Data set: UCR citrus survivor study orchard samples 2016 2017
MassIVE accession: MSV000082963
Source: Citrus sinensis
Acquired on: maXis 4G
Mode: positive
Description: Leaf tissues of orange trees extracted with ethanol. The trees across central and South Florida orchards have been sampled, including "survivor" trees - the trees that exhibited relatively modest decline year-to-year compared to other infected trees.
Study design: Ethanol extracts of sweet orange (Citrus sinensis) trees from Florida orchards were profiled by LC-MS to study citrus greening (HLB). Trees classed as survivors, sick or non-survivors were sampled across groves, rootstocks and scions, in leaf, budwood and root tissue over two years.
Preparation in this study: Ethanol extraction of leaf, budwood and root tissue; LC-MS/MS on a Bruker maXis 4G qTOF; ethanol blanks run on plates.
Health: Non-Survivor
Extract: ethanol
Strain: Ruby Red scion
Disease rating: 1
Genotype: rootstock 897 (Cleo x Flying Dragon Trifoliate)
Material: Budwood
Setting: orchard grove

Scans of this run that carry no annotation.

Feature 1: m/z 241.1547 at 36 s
100.8790 7
105.0930 7
111.0720 7
128.1039 7
137.0927 6
145.0496 7
163.0463 5
190.9264 7
195.1171 11
200.9480 6
201.0183 7
208.1471 5
213.1618 6
241.1546 100

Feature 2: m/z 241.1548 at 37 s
125.0708 7
145.0535 6
148.0407 6
149.0489 9
151.0422 8
153.0564 6
163.0580 14
186.9689 7
194.0510 8
208.0336 6
214.9295 6
222.0699 7
223.0659 11
241.1562 100

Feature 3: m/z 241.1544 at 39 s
91.0406 6
121.0286 7
165.0591 6
181.9532 6
185.0369 10
186.9494 8
186.9922 5
200.9896 7
213.9705 9
222.0370 6
223.1139 6
224.9923 6
234.9514 9
241.1553 100

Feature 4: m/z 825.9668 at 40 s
215.9730 10
265.8990 11
337.8747 8
386.9326 9
391.9808 8
469.9275 14
554.9750 9
583.8373 8
599.9335 8
643.8687 11
710.9257 9
799.3443 9
822.0051 12
825.9729 100

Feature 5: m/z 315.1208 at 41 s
84.0263 15
105.0322 17
135.1008 13
137.0566 16
149.0602 100
150.0641 24
152.0619 12
195.0784 11
199.0272 11
234.0261 12
242.9782 15
275.1277 11
283.0339 18
288.9980 13

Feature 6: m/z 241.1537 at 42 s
85.0286 10
134.0227 11
146.9160 10
163.0581 15
170.9604 9
183.0726 9
183.8979 11
201.9404 9
209.1049 14
213.9634 9
214.9262 10
216.9221 15
233.0764 11
241.1542 100

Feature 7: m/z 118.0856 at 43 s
74.9536 13
94.0123 10
105.0407 7
118.0871 100

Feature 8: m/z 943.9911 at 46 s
163.0572 13
181.9548 9
272.9561 10
285.0819 12
315.0837 11
366.1076 10
395.9450 11
461.0988 11
555.0820 15
581.9363 12
651.9914 16
784.0544 11
856.1139 11
943.9941 100

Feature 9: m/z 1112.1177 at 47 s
148.0730 5
160.0748 35
161.0820 6
191.1177 100
192.1199 18

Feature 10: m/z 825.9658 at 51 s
180.9309 6
241.1411 5
247.9332 8
263.9044 8
334.8835 6
449.9107 8
581.9286 11
605.9784 5
613.4709 6
624.7074 6
693.9357 8
822.0119 9
823.0165 8
825.9633 100

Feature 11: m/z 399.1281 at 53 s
205.0545 10
206.0233 11
240.0903 11
286.9848 17
293.9266 13
315.0794 13
337.1020 25
345.0292 17
350.0118 11
357.2426 11
358.9153 15
396.1346 13
397.0676 30
399.1298 100

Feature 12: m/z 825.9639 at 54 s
99.0787 9
211.1616 5
234.9999 5
263.8986 8
368.8944 8
450.9483 8
506.9833 11
541.9250 6
555.0126 7
581.9438 6
693.9521 8
743.0098 7
796.0804 6
825.9677 100

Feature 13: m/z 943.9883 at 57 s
313.0651 11
349.0696 12
400.1494 11
433.0948 10
483.0810 10
527.6237 10
552.8328 10
556.8845 14
584.9258 13
687.0646 12
764.4059 12
804.9888 15
918.5502 11
943.9893 100

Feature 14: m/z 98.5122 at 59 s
87.0035 56
87.0709 46
96.0069 100

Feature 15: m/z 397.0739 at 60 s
85.0261 3
128.0451 4
139.0847 4
145.0508 3
163.0636 3
179.0734 4
198.0853 3
257.1068 3
271.0396 5
327.9442 4
352.9678 3
354.1015 4
361.1758 3
397.0732 100

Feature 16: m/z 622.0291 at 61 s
191.0441 2
228.9681 2
247.9315 2
287.9469 2
349.9680 3
351.9587 2
391.9779 2
393.9751 3
415.9698 3
455.9904 2
477.9842 4
540.0077 11
558.0095 3
622.0292 100

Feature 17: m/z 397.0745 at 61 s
87.0082 5
103.0744 5
115.0425 6
123.8480 7
127.0198 6
141.0691 5
180.0656 5
188.0819 5
199.0959 6
241.0399 5
271.0499 9
285.1117 5
338.1399 5
397.0764 100

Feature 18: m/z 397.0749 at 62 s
127.0435 6
161.0645 2
164.0433 2
167.0585 3
185.0400 3
227.0940 3
231.0484 3
285.0267 2
311.0973 3
349.6582 2
353.0874 10
391.0441 2
391.0845 2
397.0737 100

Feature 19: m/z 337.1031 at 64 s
141.0450 4
173.0721 3
174.0609 3
177.1006 3
210.0821 3
224.9791 3
241.0352 3
253.9550 4
255.0308 3
256.9300 3
274.3256 4
314.0701 4
320.0158 4
337.1044 100

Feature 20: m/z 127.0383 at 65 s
84.9595 23
99.0420 10
102.9710 6
109.0259 8
116.0349 7
119.0000 4
127.0367 100

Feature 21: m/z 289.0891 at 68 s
85.1007 8
116.0656 10
127.0330 10
146.9948 9
155.0959 9
169.0500 9
171.1114 10
182.0582 8
200.0506 16
216.0247 9
243.0538 8
249.0135 9
276.0583 15
289.0898 100

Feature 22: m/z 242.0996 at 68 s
85.0441 68
103.0270 100
151.0349 89
155.0220 70
167.0903 65
170.9292 78
187.1077 76
195.9679 54
196.1241 76
197.1253 68
199.0226 86
205.0855 68
214.9497 49
224.9884 62

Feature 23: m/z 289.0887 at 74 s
123.0501 36
127.0429 100
129.0931 39
145.0963 42
153.0571 36
157.0448 50
185.1614 97
197.0433 47
217.0981 46
229.0880 36
243.0494 75
263.9886 42
271.0776 40
287.0687 42

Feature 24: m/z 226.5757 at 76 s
116.9835 15
149.0630 15
155.0693 16
167.0686 16
176.0271 20
177.0033 36
177.0538 17
186.9491 15
189.0014 17
194.0457 19
209.0774 20
215.0670 100
224.0759 41
225.0732 16

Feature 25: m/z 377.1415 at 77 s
127.0370 9
137.0680 9
147.0452 8
151.0388 56
152.0430 12
179.0705 6
191.0727 7
213.0782 15
233.0285 12
260.0747 10
289.0575 8
326.2265 8
337.0469 9
377.1447 100

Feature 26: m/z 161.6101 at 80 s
84.0823 26
112.1119 54
113.1147 14
117.0341 29
119.0488 26
123.0707 14
129.1225 25
139.0795 18
145.0295 100
146.1628 39
149.0634 27
151.0712 18
153.0973 35
155.0956 26

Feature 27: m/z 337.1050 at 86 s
105.0196 7
120.0800 8
122.0338 7
169.8753 7
182.0867 8
198.9868 9
205.0077 7
232.0748 8
297.1966 9
301.1180 11
303.1356 10
319.0387 9
321.1437 10
337.1033 100

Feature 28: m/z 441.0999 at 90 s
151.0309 19
163.0713 18
167.0708 23
177.0565 52
232.1293 17
247.1270 20
265.1466 33
285.0001 18
299.0461 17
349.1837 28
361.9655 18
397.1133 27
439.2095 29
441.0981 100

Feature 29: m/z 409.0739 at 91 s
103.0379 4
109.0700 4
145.0240 10
149.0621 5
167.0690 7
171.0254 4
177.0540 44
178.0602 6
199.0377 24
203.1070 6
233.0280 36
237.0035 5
403.1165 4
409.0766 100

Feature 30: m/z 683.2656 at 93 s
145.0273 6
177.0546 51
178.0576 5
248.1266 3
265.1541 100
266.1561 13

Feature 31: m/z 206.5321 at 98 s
84.9601 10
86.0957 8
105.0336 100
106.0373 9
115.0760 11
116.9862 10
133.1019 10
146.0882 10
146.9966 11
161.0089 10
165.9986 11
184.9705 13
193.0087 11
196.0173 15

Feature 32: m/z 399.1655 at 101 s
85.0276 13
115.0406 4
127.0406 9
131.0499 42
132.0517 6
133.0489 12
145.0530 6
148.0527 9
161.0597 6
163.0754 100
164.0789 10
237.1123 27
295.1057 9
399.1635 15

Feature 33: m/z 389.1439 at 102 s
117.0347 4
140.0465 7
145.0280 36
146.0306 4
149.0608 7
155.0707 15
167.0673 6
173.0801 3
177.0542 100
178.0573 16
181.0486 28
209.0817 4
227.0918 72
228.0953 16

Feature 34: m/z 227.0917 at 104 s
85.0275 13
85.0641 11
105.0346 25
128.9464 12
141.0528 14
162.9844 15
163.9399 16
167.0718 100
182.9972 16
184.9724 18
186.9497 22
206.0196 11
209.0847 40
227.0905 33

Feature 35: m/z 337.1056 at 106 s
91.0571 3
120.0815 4
131.0516 4
131.0946 6
141.0564 4
177.0537 18
188.0507 5
188.1154 5
204.1581 4
243.0254 4
297.0780 5
324.8903 4
328.0823 4
337.1048 100

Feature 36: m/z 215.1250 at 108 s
121.1012 6
169.0300 14
215.1246 100

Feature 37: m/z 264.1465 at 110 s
98.0581 19
115.0873 36
120.0811 17
145.0319 15
176.9688 13
177.0547 100
194.0756 19
209.0069 15
215.9789 13
222.0757 16
233.0407 14
243.0482 14
251.0643 14
259.0746 19

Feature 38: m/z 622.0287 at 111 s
207.0656 4
245.9340 4
271.0936 3
289.9414 4
307.1747 7
331.0953 5
351.9588 4
395.9736 3
413.9713 4
477.9903 8
540.0069 5
619.1624 34
620.1580 5
622.0280 100

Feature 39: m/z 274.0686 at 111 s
82.0320 10
117.0294 10
127.0195 8
146.9142 8
153.0732 9
156.0269 7
169.0190 10
177.0562 12
178.0610 8
212.0548 9
230.0751 36
242.0961 9
244.0162 12
274.0665 100

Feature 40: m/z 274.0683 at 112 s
86.0402 9
98.9773 8
168.9764 8
174.9592 10
177.0585 11
179.1004 10
180.0775 14
195.0203 9
228.9608 12
230.0839 22
243.0466 11
251.9595 9
252.0388 12
274.0655 100

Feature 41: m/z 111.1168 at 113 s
77.9994 10
86.9867 16
87.0043 100
87.0240 13
88.0252 15
90.9452 9
96.0096 31
97.0471 11
99.0071 16
105.0124 26
105.9987 13
108.0201 8
111.1139 43

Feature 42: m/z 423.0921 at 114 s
131.0506 10
145.0496 21
151.0521 10
177.0521 17
178.0503 12
182.0773 10
207.0747 13
209.0895 11
225.0598 10
227.0923 11
242.1195 15
247.0465 48
383.0005 14
423.0881 100

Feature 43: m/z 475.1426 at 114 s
133.0623 10
161.0579 18
170.0885 10
177.0530 8
193.0829 31
225.1549 7
287.1113 7
347.0368 8
369.1573 8
389.1406 14
431.1500 21
432.1492 9
473.1492 11
475.1446 100

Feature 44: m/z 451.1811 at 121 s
105.0189 5
109.1060 8
125.0944 7
153.0920 20
171.1028 100
172.1042 18
185.1159 5
187.0553 6
203.1261 70
204.1326 5
213.0836 5
359.1017 6
370.1043 5
381.0176 5

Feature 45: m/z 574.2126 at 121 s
137.0598 18
175.0399 7
179.0718 7
181.0491 100
182.0516 11
197.0818 10
234.1192 5
285.0867 5
325.0943 15
343.1001 25
409.1076 5
410.1160 5
571.1592 8
571.1957 7

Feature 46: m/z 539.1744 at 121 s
167.0704 4
177.0551 5
179.0716 4
181.0502 100
182.0530 16
199.0570 12
207.0629 5
325.0892 8
343.1026 22
395.4880 5
451.4954 6
495.1359 4
498.4962 4
507.4931 9

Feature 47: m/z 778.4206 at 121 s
110.0678 3
209.1434 3
234.0994 4
395.2061 5
452.1972 4
537.3065 3
551.2881 4
665.3436 5
666.3394 4
750.4167 7
751.4296 3
761.4076 3
762.3772 4
778.4252 100

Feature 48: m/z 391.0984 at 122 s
85.0285 27
129.0553 13
143.0967 12
175.0369 16
192.1116 13
207.0635 14
213.0716 12
260.1152 23
273.0750 25
296.1361 15
319.0734 22
340.1857 16
375.7170 20
391.1035 100

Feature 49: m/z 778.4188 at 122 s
200.1304 10
209.0920 9
218.0544 8
304.0386 8
444.0796 8
507.2925 8
527.1004 8
551.2934 10
665.3341 9
694.0060 8
733.3986 11
750.4316 10
761.4045 8
778.4198 100

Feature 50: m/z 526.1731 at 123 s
122.0290 18
133.0287 22
137.0587 48
146.0252 30
161.0542 18
167.0699 19
174.0210 34
207.0641 56
209.0814 37
274.0688 62
328.0836 33
478.1528 100
479.1688 20
508.1601 46

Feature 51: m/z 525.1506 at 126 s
149.0598 27
167.0700 54
177.0525 33
180.0759 28
191.0706 56
192.0768 58
209.0804 100
210.0844 29
219.0650 97
249.0749 48
274.0684 53
373.1279 46
385.1290 33
403.1385 30

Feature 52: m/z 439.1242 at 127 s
85.0287 3
109.0264 3
127.0388 6
151.0392 100
152.0417 5
153.1290 3
169.0472 9
193.0472 10
207.0652 3
217.0604 7
295.0826 11
313.0890 12
391.0954 3
437.2537 4

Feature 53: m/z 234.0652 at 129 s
85.0226 9
128.9886 14
143.0168 11
170.9929 23
171.0723 11
184.9727 9
185.0048 10
186.9314 12
193.0034 16
211.0619 20
211.9415 10
222.0794 28
231.1058 15
234.0673 100

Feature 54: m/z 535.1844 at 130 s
137.0600 19
177.0557 44
178.0503 11
179.0711 11
201.0540 48
207.0647 16
293.0735 10
307.0994 15
325.1075 43
337.1024 18
355.1185 100
356.1221 15
487.1575 10
535.1912 11

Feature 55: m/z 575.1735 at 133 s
145.0276 26
151.0399 38
163.0393 11
177.0546 100
178.0586 11
179.0725 16
264.1163 10
265.1519 24
266.1559 10
425.1190 19
572.1720 22
573.1003 10
573.1733 23
575.1769 82

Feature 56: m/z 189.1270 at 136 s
86.0968 10
107.0879 8
119.0874 15
128.0602 10
141.9534 10
154.9697 8
156.0883 10
165.9810 8
166.9591 8
171.1042 9
172.1023 10
173.0945 17
177.9787 13
189.1277 100

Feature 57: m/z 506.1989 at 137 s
119.0490 4
121.0659 12
137.0605 4
138.0888 13
147.0414 13
149.0600 5
151.0398 5
175.0382 25
207.0647 100
208.0682 17
209.0796 18
369.1159 18
370.1201 5
506.1996 39

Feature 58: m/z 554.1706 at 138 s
149.0589 10
153.0906 4
163.0383 3
177.0556 19
181.0491 8
181.0842 7
191.0709 6
192.0801 4
207.0650 5
209.0469 4
209.0802 100
210.0864 12
223.0602 19
551.2143 3

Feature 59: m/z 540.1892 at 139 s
121.0632 6
149.0593 14
151.0744 2
153.0916 6
177.0538 11
181.0568 2
181.0865 11
207.0680 5
209.0807 100
210.0844 15
211.0888 2
219.1025 3
223.0409 4
507.5033 3

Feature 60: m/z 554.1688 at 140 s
133.0640 9
149.0565 17
161.0592 43
177.0542 48
178.0580 8
181.0499 13
191.0727 26
193.0858 25
207.0631 15
209.0804 100
223.0623 27
339.1106 9
551.1409 10
551.1981 12
